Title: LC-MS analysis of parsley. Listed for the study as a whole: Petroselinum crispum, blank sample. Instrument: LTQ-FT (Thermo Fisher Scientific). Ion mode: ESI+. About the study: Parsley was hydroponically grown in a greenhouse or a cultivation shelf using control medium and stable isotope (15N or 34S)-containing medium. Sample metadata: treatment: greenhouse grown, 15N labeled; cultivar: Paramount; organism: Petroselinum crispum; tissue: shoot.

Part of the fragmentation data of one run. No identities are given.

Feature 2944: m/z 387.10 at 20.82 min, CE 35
strong (>30%): 183.03
medium (5-30%): 165.04 136.97
weak (<5%): 340.33 369.18 150.99 368.41

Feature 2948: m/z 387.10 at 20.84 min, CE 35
strong (>30%): 182.99
medium (5-30%): 165.00
weak (<5%): 137.05 147.05

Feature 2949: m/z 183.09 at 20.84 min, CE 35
strong (>30%): 164.99
medium (5-30%): 137.02 147.05
weak (<5%): 128.98

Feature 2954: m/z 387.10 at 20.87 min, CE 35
strong (>30%): 182.96
medium (5-30%): 165.01 137.03

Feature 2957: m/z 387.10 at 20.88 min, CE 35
strong (>30%): 184.07 182.99
medium (5-30%): 166.07 165.04
weak (<5%): 137.07 147.02 371.31 138.16 370.66

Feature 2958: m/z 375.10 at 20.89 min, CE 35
strong (>30%): 183.03
medium (5-30%): 356.76 213.03 165.05 357.44
weak (<5%): 136.95 244.65 329.09 271.08 358.29 170.97 312.56 347.29 287.05

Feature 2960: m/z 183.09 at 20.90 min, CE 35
strong (>30%): 164.94
medium (5-30%): 137.08 147.07
weak (<5%): 128.95 141.96

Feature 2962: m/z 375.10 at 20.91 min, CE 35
strong (>30%): 182.98
medium (5-30%): 165.15 312.41 212.96 357.19 321.71 345.20 244.99 137.15 287.24 313.39 150.92
weak (<5%): 152.82 332.46 315.21 242.98 375.26 268.80 360.48

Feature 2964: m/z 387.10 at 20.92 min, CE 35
strong (>30%): 184.08 183.00
medium (5-30%): 166.06 164.98 137.02
weak (<5%): 147.01 138.11

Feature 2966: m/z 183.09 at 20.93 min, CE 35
strong (>30%): 164.97
medium (5-30%): 137.03 147.07
weak (<5%): 128.99

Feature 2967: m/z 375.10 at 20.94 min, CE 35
strong (>30%): 183.08
medium (5-30%): 213.12 164.99 312.38 357.27 137.12
weak (<5%): 119.05 356.45 329.20 283.19 339.25

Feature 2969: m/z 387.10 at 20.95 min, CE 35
strong (>30%): 183.96 182.99
medium (5-30%): 164.98 166.12 138.09 136.99
weak (<5%): 148.01 146.98 371.18

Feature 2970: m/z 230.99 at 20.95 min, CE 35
strong (>30%): 142.99 213.10
medium (5-30%): 171.11 185.08 203.03 212.19 111.04 70.99 195.19 153.02 142.12 168.87 182.98 125.07 147.05 128.99
weak (<5%): 189.33 126.88 115.10 194.44 141.15 189.96 158.99 175.05 177.10 145.02 138.82 83.01 166.95 144.25 148.93 148.06 85.23

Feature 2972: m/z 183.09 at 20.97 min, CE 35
strong (>30%): 164.98
medium (5-30%): 136.99 147.05
weak (<5%): 128.97

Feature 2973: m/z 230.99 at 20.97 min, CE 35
strong (>30%): 213.05 143.02
medium (5-30%): 171.07 203.10 211.95 185.07 195.03 71.02 141.07 189.13 114.91 147.09 187.00 153.03 202.41 183.12 110.90 127.00 169.13 194.21
weak (<5%): 167.03 125.04 135.11 189.95 198.89 157.17 124.32 129.06 188.01 186.02 184.18 112.95 128.17

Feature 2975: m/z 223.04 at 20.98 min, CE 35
strong (>30%): 187.93 207.00 186.83 205.03 177.09
medium (5-30%): 205.92 195.05 204.31 112.99 209.06 152.00 163.01 170.07
weak (<5%): 113.90 169.04 193.06 144.99 148.99 165.06

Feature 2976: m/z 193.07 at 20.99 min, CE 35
strong (>30%): 174.86 146.92
medium (5-30%): 156.98 164.82 129.00
weak (<5%): 162.99 151.08 116.90 149.03 86.98 137.06

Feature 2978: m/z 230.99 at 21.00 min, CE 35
strong (>30%): 213.05 143.09
medium (5-30%): 171.06 185.12 203.04 70.98 212.23 147.09 195.17 140.99 111.01 142.32 186.91 115.09 152.97
weak (<5%): 125.03 189.03 183.08 201.03 175.01 182.00 136.97 128.93 135.13 112.85 159.05 127.10 149.07 98.99 202.21 189.99 188.20 169.05 231.07 167.09

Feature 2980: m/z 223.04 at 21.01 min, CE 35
strong (>30%): 207.07 187.87 186.82 204.98 177.06
medium (5-30%): 205.82 151.99 169.98 208.90 195.18 112.92 114.05 153.06 163.09
weak (<5%): 193.05 169.03 194.58

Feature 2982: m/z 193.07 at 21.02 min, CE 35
strong (>30%): 174.87 146.88
medium (5-30%): 156.93 165.10 164.33 128.92
weak (<5%): 162.99 149.05 151.09 116.76 136.98

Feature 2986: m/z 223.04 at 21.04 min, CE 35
strong (>30%): 207.01 187.82 176.98 186.82 204.87
medium (5-30%): 151.91 205.88 170.08 195.02 208.94 114.00 112.89 163.14
weak (<5%): 169.00 153.11 193.15 181.02 191.00 137.01

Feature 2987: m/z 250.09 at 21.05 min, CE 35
strong (>30%): 232.11 151.90 174.02 208.73 176.01 180.06 205.96 135.94
medium (5-30%): 234.01 191.08 115.77 189.96 172.79 114.94 87.10 166.34 214.19 226.52 204.18 199.05 158.08 164.91 193.23 185.92 215.17 156.86 102.15 154.12 123.14 137.01 162.86 205.01 150.00 117.05 145.05 222.20

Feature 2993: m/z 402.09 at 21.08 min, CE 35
strong (>30%): 340.64 296.13 384.76 340.04 224.99 289.28 382.99 241.34 205.84 248.37 374.53 166.02
medium (5-30%): 238.98 314.34 348.86 387.14 205.19 366.64 357.12

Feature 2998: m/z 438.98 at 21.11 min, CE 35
strong (>30%): 420.91
medium (5-30%): 395.02 403.01 333.00 376.99
weak (<5%): 394.05 304.98

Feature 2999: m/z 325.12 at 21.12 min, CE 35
strong (>30%): 268.12
medium (5-30%): 269.22
weak (<5%): 133.06 212.04 307.08

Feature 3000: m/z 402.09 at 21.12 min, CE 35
strong (>30%): 384.14 341.79 340.39
medium (5-30%): 383.53 327.80 228.24 154.05 148.90 279.32 385.33 220.23 242.21 277.44 338.37 240.00 268.09

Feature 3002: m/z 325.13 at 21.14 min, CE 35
strong (>30%): 268.13
medium (5-30%): 269.25
weak (<5%): 133.02 212.15

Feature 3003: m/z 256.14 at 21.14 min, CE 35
strong (>30%): 239.05
medium (5-30%): 238.08 129.96
weak (<5%): 220.28 194.03 97.15 228.17 212.06 215.11 226.28 209.97

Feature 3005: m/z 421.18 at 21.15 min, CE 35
strong (>30%): 183.08
medium (5-30%): 402.90 165.06 359.06 137.11
weak (<5%): 391.00 375.43 146.93

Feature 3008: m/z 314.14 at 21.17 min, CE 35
strong (>30%): 296.35 134.98 297.01 217.97
medium (5-30%): 278.87 212.17 295.50 286.34 278.06 271.16 182.83 184.03 117.04 300.14 218.62
weak (<5%): 226.53 304.69 159.14 255.17

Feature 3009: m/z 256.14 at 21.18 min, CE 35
strong (>30%): 239.00 238.30
medium (5-30%): 130.07
weak (<5%): 220.26 194.05 227.98 215.06 247.09 209.92 211.18 208.03

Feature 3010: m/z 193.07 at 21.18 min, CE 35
strong (>30%): 174.86 146.92
medium (5-30%): 156.94 165.07 164.40
weak (<5%): 129.04 163.06 151.14 86.94 160.89

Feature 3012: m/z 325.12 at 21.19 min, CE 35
strong (>30%): 268.17
medium (5-30%): 269.15
weak (<5%): 132.99 212.05 203.01

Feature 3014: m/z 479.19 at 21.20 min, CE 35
strong (>30%): 182.94
medium (5-30%): 164.94
weak (<5%): 137.03 146.94 460.98

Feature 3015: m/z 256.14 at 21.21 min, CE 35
strong (>30%): 239.03 238.22
medium (5-30%): 212.19 130.10
weak (<5%): 228.11 210.14 219.82 214.35 185.98

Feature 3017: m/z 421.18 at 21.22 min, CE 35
strong (>30%): 183.07
medium (5-30%): 164.96 136.98 403.09 358.84

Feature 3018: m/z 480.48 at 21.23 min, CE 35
strong (>30%): 182.98 184.00
medium (5-30%): 166.11 164.96 462.52
weak (<5%): 233.91 432.92 146.89 298.29 390.11 346.20 463.26

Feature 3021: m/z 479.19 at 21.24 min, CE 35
strong (>30%): 183.01
medium (5-30%): 164.94
weak (<5%): 147.03 137.00 460.97

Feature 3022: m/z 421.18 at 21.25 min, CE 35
strong (>30%): 182.98
medium (5-30%): 165.01
weak (<5%): 137.01 359.08 403.28

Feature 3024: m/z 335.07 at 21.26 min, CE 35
strong (>30%): 317.22 316.60
medium (5-30%): 245.13 173.11 155.09 263.20 307.13 205.12 133.14 275.17 314.64 171.95 131.02 239.10 312.63 233.17 249.04 301.16 228.96 222.86 298.90 231.16 170.97 181.19 260.99 203.06 234.90 242.83 289.27 240.80
weak (<5%): 257.20 209.15 137.11 138.29 247.39 320.28
